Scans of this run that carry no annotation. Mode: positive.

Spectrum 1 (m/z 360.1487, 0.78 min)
-----
163.0736	999
212.9477	503
105.9948	454
203.1394	446
127.0363	396
215.1494	396
243.9341	363
335.3477	347
272.1853	289
343.2238	289
317.8606	264
337.8972	223
177.8721	215
342.2081	215
235.9162	198
341.2416	173
157.8733	124
-----

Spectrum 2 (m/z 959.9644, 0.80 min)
-----
959.9629	999
799.7676	335
732.5656	329
817.8075	317
777.9095	264
893.2678	259
790.7700	253
645.8105	247
881.2652	241
795.6129	235
203.0372	229
608.9876	206
687.0815	206
806.7877	206
434.4720	194
957.9778	194
355.1622	182
898.8853	182
719.8800	176
881.9026	165
773.4305	88
843.7454	76
794.6655	71
933.6279	65
944.7888	65
258.0416	35
290.3492	35
-----

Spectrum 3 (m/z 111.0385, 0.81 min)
-----
111.0388	999
88.0250	846
87.0038	604
79.0219	540
99.0139	508
92.9461	467
96.0100	467
74.9754	451
88.0113	427
97.0241	306
98.8675	298
100.1346	266
89.0906	234
-----

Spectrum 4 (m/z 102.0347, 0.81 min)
-----
97.0309	999
88.0231	876
79.0149	799
-----

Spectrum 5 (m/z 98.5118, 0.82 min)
-----
88.0280	999
87.0052	835
-----

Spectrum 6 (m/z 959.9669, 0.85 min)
-----
959.9637	999
450.9130	532
751.4471	508
956.4030	491
791.1499	393
126.0276	385
746.9255	385
424.9037	369
737.3293	352
751.5561	344
221.1267	336
695.9366	336
386.0386	328
907.5059	328
779.3182	311
923.1307	303
924.7199	295
693.9977	287
248.9110	270
825.0372	262
779.6623	254
603.8718	197
675.9859	49
676.9114	49
710.6661	49
-----

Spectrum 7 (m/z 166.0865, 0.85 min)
-----
166.0838	999
120.0786	890
85.0765	579
121.0840	562
131.0674	562
84.9592	520
131.0488	487
148.9729	462
149.0602	437
107.0512	411
147.9725	386
-----

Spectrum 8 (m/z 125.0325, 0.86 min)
-----
110.0189	999
125.0353	925
81.0135	705
-----

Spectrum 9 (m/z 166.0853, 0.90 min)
-----
166.0827	999
120.0813	847
148.9802	427
150.0132	398
149.0991	376
139.0832	232
84.0382	43
-----

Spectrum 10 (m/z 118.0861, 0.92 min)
-----
118.0863	999
118.0612	232
117.0547	200
118.0396	197
118.1261	179
116.9622	155
-----

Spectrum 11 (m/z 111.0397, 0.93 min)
-----
99.0138	999
96.0124	830
86.9997	768
100.9398	323
100.0471	277
100.0331	246
-----

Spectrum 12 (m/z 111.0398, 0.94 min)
-----
88.0200	999
91.0242	854
87.0015	838
97.0162	774
100.1127	370
83.9562	177
-----

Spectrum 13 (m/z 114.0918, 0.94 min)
-----
114.0908	999
91.0622	333
-----

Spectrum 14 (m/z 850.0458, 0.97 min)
-----
808.0028	999
809.0104	660
608.0510	567
850.0375	559
358.8356	525
342.9620	500
416.8738	415
755.8569	390
348.9742	364
752.2432	347
280.1530	339
357.8196	339
396.7713	330
543.9583	322
716.0182	322
379.9542	313
552.0089	313
676.7047	313
467.9821	305
583.9613	296
644.0184	279
660.8557	279
256.9665	271
584.7638	262
808.4543	237
320.8087	229
694.0817	229
603.0564	212
806.9741	203
809.9868	203
607.2130	178
788.5969	161
415.0372	152
847.9139	152
773.2315	127
339.9462	110
-----

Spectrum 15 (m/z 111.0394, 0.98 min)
-----
99.5308	999
87.0047	490
98.5132	404
99.0160	322
90.5242	273
107.5162	249
108.5207	249
88.0206	241
108.4524	114
-----

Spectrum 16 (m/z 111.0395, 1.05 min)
-----
99.0127	999
90.0049	555
87.0044	491
106.0315	476
100.0352	357
96.0086	230
102.0955	159
-----

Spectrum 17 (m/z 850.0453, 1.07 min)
-----
808.0050	999
808.9845	660
185.9590	651
850.0432	596
810.0320	578
96.9203	541
269.9234	513
246.9297	467
435.8654	467
561.1964	440
662.1849	440
213.0722	422
472.9579	412
748.7740	412
563.9594	403
836.0427	403
808.0773	394
328.9673	385
389.9976	376
503.9589	367
809.0429	367
330.9606	358
561.7428	358
675.9893	339
736.7305	330
107.0883	321
443.9289	312
536.8785	302
257.9457	293
451.9395	293
829.0278	293
179.0669	284
788.8928	275
626.8956	257
592.8725	229
543.9537	220
-----

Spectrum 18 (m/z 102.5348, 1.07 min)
-----
79.0272	999
97.0299	880
88.0215	726
100.0333	690
84.9629	416
-----

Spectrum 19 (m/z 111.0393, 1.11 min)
-----
99.0139	999
97.0163	944
109.0391	671
99.8901	287
-----

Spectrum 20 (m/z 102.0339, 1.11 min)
-----
79.0191	999
88.0233	932
100.0312	513
-----

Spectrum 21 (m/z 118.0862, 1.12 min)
-----
118.0863	999
84.0292	99
-----

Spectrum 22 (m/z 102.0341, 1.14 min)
-----
99.5303	999
79.0184	317
100.0411	285
90.5243	270
90.4165	74
-----

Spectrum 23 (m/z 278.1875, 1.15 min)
-----
278.1888	999
149.0190	700
193.1032	551
261.1741	488
250.9350	448
189.0939	417
117.0719	409
243.1608	409
173.0767	354
233.1547	354
260.0092	315
178.0734	307
218.1072	307
205.0948	275
261.2126	275
123.0793	252
263.1020	244
213.8855	236
107.1192	212
233.1274	197
206.0993	118
252.7679	110
-----

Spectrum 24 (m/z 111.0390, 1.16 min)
-----
87.0015	999
93.0745	999
-----

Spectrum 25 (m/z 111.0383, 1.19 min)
-----
88.0244	999
87.0046	921
97.0290	712
105.0146	652
88.0038	643
99.0111	513
79.0202	478
77.9986	460
-----

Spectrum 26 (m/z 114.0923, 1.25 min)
-----
114.0919	999
96.9614	293
-----

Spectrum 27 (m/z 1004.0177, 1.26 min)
-----
944.0020	999
944.9891	851
299.2058	686
272.9924	460
249.0523	443
440.9978	408
464.6982	408
923.9287	374
512.8744	365
547.9066	356
940.0778	356
745.8994	348
815.9895	339
670.7710	313
915.6630	252
921.9962	243
537.1136	209
509.9433	200
814.9677	191
947.0023	182
813.5325	165
945.0945	130
391.1724	104
379.7335	52
-----

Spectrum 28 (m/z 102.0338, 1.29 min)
-----
88.0231	999
97.0310	698
88.0467	470
-----

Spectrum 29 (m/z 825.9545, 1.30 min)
-----
825.9537	999
263.9000	529
250.9003	425
673.9357	388
607.0954	380
684.8790	373
295.9582	358
572.9741	350
632.2775	328
526.9800	313
589.6965	306
695.9368	306
817.6652	253
822.9774	253
784.0092	246
807.6970	224
489.0319	216
249.0553	201
536.1141	201
344.8938	171
755.9332	157
822.0139	157
711.8804	127
697.7419	119
502.8839	89
695.1032	60
448.6786	45
-----

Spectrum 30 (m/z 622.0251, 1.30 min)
-----
267.9511	999
563.7941	919
619.1302	822
406.8606	790
393.9766	773
435.9815	773
452.1719	741
372.8079	677
490.7082	628
475.9933	612
504.8875	612
580.0287	612
416.9468	596
515.0058	596
429.9796	564
457.9859	548
366.9584	516
563.0533	483
539.9875	419
286.9312	403
610.9514	322
466.8259	306
550.7671	290
553.7803	193
116.1295	97
-----

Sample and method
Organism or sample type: Homo sapiens
Instrument: maXis
Study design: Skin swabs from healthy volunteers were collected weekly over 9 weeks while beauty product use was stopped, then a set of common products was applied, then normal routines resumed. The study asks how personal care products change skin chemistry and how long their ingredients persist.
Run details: time: week 9; material: skin swab, Arm; clinical group: healthy; method: C18 positive ESI, maXis Q-TOF; treatment: personal products resumed
Study: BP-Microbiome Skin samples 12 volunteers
